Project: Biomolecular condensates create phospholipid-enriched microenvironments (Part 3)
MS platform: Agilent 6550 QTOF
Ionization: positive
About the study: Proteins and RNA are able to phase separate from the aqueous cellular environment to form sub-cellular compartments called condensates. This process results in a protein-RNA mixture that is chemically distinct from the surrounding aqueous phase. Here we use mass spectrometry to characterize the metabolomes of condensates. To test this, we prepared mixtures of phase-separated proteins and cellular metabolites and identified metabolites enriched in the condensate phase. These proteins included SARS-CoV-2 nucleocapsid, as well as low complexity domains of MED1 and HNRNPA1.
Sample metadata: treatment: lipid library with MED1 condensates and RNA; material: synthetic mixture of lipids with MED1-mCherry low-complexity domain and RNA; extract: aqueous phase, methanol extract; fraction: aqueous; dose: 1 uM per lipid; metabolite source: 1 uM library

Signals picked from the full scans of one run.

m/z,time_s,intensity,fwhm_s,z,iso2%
159.073,1544,2.7e3,13,-,-
304.200,1544,2.1e3,5,-,-
350.313,1544,1.9e3,8,-,-
229.154,1545,3.5e3,10,-,-
143.078,1545,3.3e3,17,-,-
231.136,1545,2.7e3,10,-,-
117.113,1546,1.2e4,18,-,-
173.090,1546,1.1e4,23,-,-
115.083,1546,3.5e3,14,-,-
355.257,1546,3.1e3,13,-,-
188.091,1546,2.9e3,8,-,-
657.183,1546,2.6e3,13,-,-
487.301,1546,2.3e3,5,-,-
377.334,1546,2.1e3,4,-,-
372.253,1547,7.0e3,43,-,-
667.108,1547,5.0e3,17,-,-
270.174,1547,4.7e3,16,-,-
217.081,1547,4.5e3,26,-,-
301.176,1547,3.9e3,17,-,-
253.246,1548,5.4e3,18,-,-
681.124,1548,5.1e3,15,-,-
350.163,1548,3.4e3,14,-,-
412.286,1548,3.2e3,7,-,-
375.017,1548,3.1e3,12,-,-
410.998,1548,2.9e3,17,-,-
286.173,1548,2.7e3,18,-,-
357.127,1548,2.6e3,19,-,-
353.035,1549,1.3e4,18,-,-
155.105,1549,7.8e3,42,-,-
299.230,1549,4.4e3,29,-,-
192.108,1549,3.5e3,10,-,-
299.258,1549,3.2e3,22,-,-
673.157,1549,3.0e3,9,-,-
228.203,1549,2.7e3,9,-,-
139.093,1549,2.7e3,4,-,-
381.185,1549,2.6e3,14,-,-
373.178,1549,2.5e3,15,-,-
317.282,1549,2.4e3,8,-,-
153.056,1549,2.3e3,16,-,-
177.086,1550,2.5e4,185,-,-
187.071,1550,1.9e4,15,-,-
261.108,1550,1.3e4,12,-,-
327.224,1550,9.8e3,7,-,-
349.305,1550,7.0e3,26,-,-
660.144,1550,2.6e3,6,-,-
317.246,1550,2.2e3,7,-,-
381.238,1551,2.1e4,31,1,-
461.357,1551,2.0e4,76,1,-
201.086,1551,1.3e4,13,-,-
199.167,1551,1.1e4,47,-,-
149.128,1551,8.6e3,14,-,-
462.115,1551,6.0e3,14,-,-
363.320,1551,5.9e3,23,-,-
99.043,1551,5.3e3,29,-,-
401.208,1551,5.1e3,26,-,-
683.083,1551,4.9e3,9,-,-
357.202,1551,4.8e3,25,-,-
259.141,1551,4.5e3,5,-,-
341.276,1551,3.8e3,25,-,-
260.152,1551,3.7e3,5,-,-
319.161,1551,3.5e3,13,-,-
196.104,1551,3.5e3,11,-,-
317.206,1551,2.9e3,16,-,-
151.076,1551,2.4e3,5,-,-
337.211,1552,1.5e4,32,-,-
143.115,1552,1.3e4,16,-,-
367.050,1552,9.0e3,18,-,-
226.189,1552,5.1e3,5,-,-
88.075,1552,4.9e3,21,-,-
355.292,1552,4.8e3,25,-,-
697.098,1552,4.8e3,9,-,-
385.130,1552,4.4e3,29,-,-
184.144,1553,3.5e4,10,-,-
349.139,1553,3.0e4,21,1,-
198.159,1553,2.9e4,10,-,-
369.009,1553,1.8e4,5,-,-
206.140,1553,1.8e4,6,-,-
139.121,1553,1.4e4,5,-,-
383.024,1553,1.3e4,4,-,-
129.100,1553,1.1e4,16,-,-
38.961,1553,1.1e4,9,-,-
207.129,1553,9.6e3,5,-,-
121.050,1553,9.5e3,45,-,-
242.284,1553,8.0e3,6,-,-
255.181,1553,7.5e3,8,-,-
411.285,1553,7.5e3,27,-,-
225.052,1553,6.7e3,10,-,-
119.118,1553,5.8e3,4,-,-
212.174,1553,5.7e3,14,-,-
196.142,1553,5.6e3,12,-,-
128.080,1553,4.9e3,8,-,-
397.268,1553,4.8e3,26,-,-
347.296,1553,4.2e3,26,-,-
116.142,1554,3.7e4,4,-,-
363.155,1554,3.4e4,17,1,-
192.137,1554,3.0e4,3,-,-
178.122,1554,3.0e4,4,-,-
331.129,1554,2.9e4,11,1,-
176.139,1554,2.7e4,15,-,-
124.111,1554,2.7e4,3,-,-
130.158,1554,2.7e4,5,-,-
110.095,1554,1.9e4,3,-,-
138.127,1554,1.7e4,3,-,-
263.104,1554,1.6e4,19,-,-
125.106,1554,1.4e4,4,-,-
122.095,1554,1.4e4,14,-,-
367.255,1554,1.4e4,66,-,-
661.101,1554,1.2e4,8,-,-
113.106,1554,1.1e4,3,-,-
142.132,1554,1.1e4,4,-,-
97.074,1554,1.0e4,4,-,-
675.115,1554,9.2e3,7,-,-
208.134,1554,5.3e3,4,-,-
166.093,1554,5.0e3,28,-,-
147.113,1554,5.0e3,16,-,-
152.115,1554,4.5e3,4,-,-
299.195,1554,4.1e3,5,-,-
273.047,1554,4.1e3,6,-,-
151.120,1554,3.5e3,12,-,-
74.094,1555,3.6e4,4,-,-
324.217,1555,2.7e4,3,-,-
354.261,1555,2.1e4,4,-,-
350.268,1555,1.9e4,4,-,-
366.262,1555,1.8e4,4,-,-
398.289,1555,1.6e4,4,-,-
298.236,1555,1.4e4,4,-,-
368.242,1555,1.4e4,7,-,-
296.294,1555,8.9e3,4,-,-
260.186,1555,8.4e3,6,-,-
314.229,1555,7.8e3,4,-,-
60.078,1555,6.8e3,9,-,-
355.223,1555,6.7e3,39,-,-
395.254,1555,5.6e3,9,-,-
645.125,1556,1.4e4,16,-,-
659.141,1556,1.1e4,17,-,-
340.241,1556,1.1e4,10,-,-
331.123,1557,2.4e4,16,-,-
215.090,1557,7.0e3,4,-,-
181.153,1558,1.2e4,49,-,-
153.122,1558,6.5e3,5,-,-
342.221,1559,2.8e4,48,-,-
247.125,1559,2.4e4,49,-,-
273.214,1559,1.5e4,50,-,-
255.188,1559,8.3e3,16,-,-
229.150,1559,7.0e3,7,-,-
305.266,1559,6.7e3,5,-,-
297.275,1559,6.3e3,10,-,-
347.177,1561,2.8e4,50,-,-
166.088,1561,8.9e3,12,-,-
57.065,1561,7.8e3,10,-,-
123.112,1561,6.9e3,9,-,-
241.210,1562,2.5e4,49,-,-
245.183,1562,1.3e4,48,-,-
121.045,1562,1.1e4,49,-,-
137.091,1562,1.0e4,12,-,-
331.182,1562,9.9e3,15,-,-
177.050,1562,9.4e3,12,-,-
207.096,1562,8.8e3,11,-,-
139.106,1562,7.9e3,9,-,-
267.262,1562,7.8e3,9,-,-
224.123,1563,3.3e4,49,-,-
239.122,1563,2.3e4,10,-,-
281.243,1563,1.1e4,49,-,-
133.045,1563,1.0e4,33,-,-
229.173,1563,9.9e3,37,-,-
643.166,1563,8.4e3,23,-,-
159.098,1563,8.0e3,12,-,-
169.116,1563,8.0e3,14,-,-
256.121,1563,7.0e3,12,-,-
297.220,1564,8.9e3,30,-,-
316.078,1565,3.3e4,49,-,-
181.117,1565,1.5e4,49,-,-
253.172,1565,1.5e4,49,-,-
283.261,1565,1.4e4,23,-,-
268.157,1565,9.7e3,33,-,-
344.205,1565,9.2e3,8,-,-
190.102,1565,8.6e3,16,-,-
97.060,1565,8.4e3,11,-,-
274.199,1565,8.3e3,36,-,-
317.051,1565,8.2e3,11,-,-
299.156,1566,2.9e4,48,-,-
255.226,1566,2.3e4,48,-,-
210.187,1566,2.2e4,49,-,-
259.197,1566,1.8e4,8,-,-
279.263,1566,1.5e4,48,-,-
261.216,1566,1.5e4,39,-,-
340.209,1566,1.4e4,51,-,-
240.161,1566,1.4e4,48,-,-
258.170,1566,1.4e4,49,-,-
275.250,1566,1.3e4,49,-,-
313.140,1566,1.1e4,50,-,-
155.071,1567,3.3e4,18,-,-
347.184,1567,3.0e4,18,-,-
138.092,1567,2.8e4,18,-,-
210.194,1567,2.1e4,18,-,-
284.207,1567,2.0e4,18,-,-
314.097,1567,1.7e4,18,-,-
273.221,1567,1.7e4,18,-,-
280.164,1567,1.7e4,18,-,-
211.099,1567,1.6e4,18,-,-
